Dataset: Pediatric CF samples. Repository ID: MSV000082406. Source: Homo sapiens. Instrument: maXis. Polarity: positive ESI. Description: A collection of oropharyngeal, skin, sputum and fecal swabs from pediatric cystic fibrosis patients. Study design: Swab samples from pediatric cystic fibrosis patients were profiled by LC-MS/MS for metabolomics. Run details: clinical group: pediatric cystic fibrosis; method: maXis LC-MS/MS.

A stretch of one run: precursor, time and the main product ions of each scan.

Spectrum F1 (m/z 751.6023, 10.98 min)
strong (>30%): 751.6067 227.2007
medium (5-30%): 310.2781 311.2841 309.2687 749.5323
weak (<5%): 748.5071 749.6212 436.3137 358.2333

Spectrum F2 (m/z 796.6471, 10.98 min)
strong (>30%): 227.1992
medium (5-30%): 337.1036 228.2016 483.3793 793.5879 187.1107 629.4527 133.0871 249.1479 226.9548

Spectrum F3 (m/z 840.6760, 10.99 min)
strong (>30%): 227.1996
medium (5-30%): 840.6704 228.2043 365.1321 183.2251 359.2824 837.6631 117.0918
weak (<5%): 271.2280 133.0862

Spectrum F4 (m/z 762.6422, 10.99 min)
strong (>30%): 283.2615 307.2617
medium (5-30%): 284.2654 308.2616 323.2596 133.0848 309.2750 184.0693
weak (<5%): 283.1751 415.3496

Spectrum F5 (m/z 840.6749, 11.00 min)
strong (>30%): 227.1996 840.6729
medium (5-30%): 337.1061 117.0897 228.2046 837.6418 133.0853 271.2320 838.6574 836.6229

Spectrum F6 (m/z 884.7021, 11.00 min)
strong (>30%): 227.2008 884.7038
medium (5-30%): 228.2028 175.1305 87.0432 291.2251 271.2590 157.1258 545.4166 283.2640

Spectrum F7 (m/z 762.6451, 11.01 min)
strong (>30%): 283.2618 307.2635
medium (5-30%): 323.2555 308.2689 184.0697 309.2747 284.2668
weak (<5%): 315.2868 261.1137 760.5599

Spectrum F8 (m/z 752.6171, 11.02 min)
strong (>30%): 227.2010 752.6065
medium (5-30%): 749.5955 228.1880 411.3534 239.1722 177.1288 261.1685 415.3209 444.3629

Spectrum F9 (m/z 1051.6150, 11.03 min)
strong (>30%): 1051.6163 1049.6074
medium (5-30%): 453.0257 1049.5126
weak (<5%): 353.1487 842.6102 472.0576 344.2223 1048.8289 529.0740

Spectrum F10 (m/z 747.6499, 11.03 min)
strong (>30%): 309.2780
medium (5-30%): 310.2794 745.5217 263.2554
weak (<5%): 311.2816 747.6408 227.2023 177.1157 307.2599 133.0857

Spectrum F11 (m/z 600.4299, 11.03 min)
strong (>30%): 319.1873 597.4635 443.3501 444.3514 365.1305 317.1697 598.4755 411.3536
medium (5-30%): 261.1849 279.1969

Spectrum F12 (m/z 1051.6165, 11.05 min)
strong (>30%): 1051.6128 1049.5916
medium (5-30%): 453.0341 641.2394 226.9545 453.0076
weak (<5%): 640.2520 509.0939 512.0941 770.3527
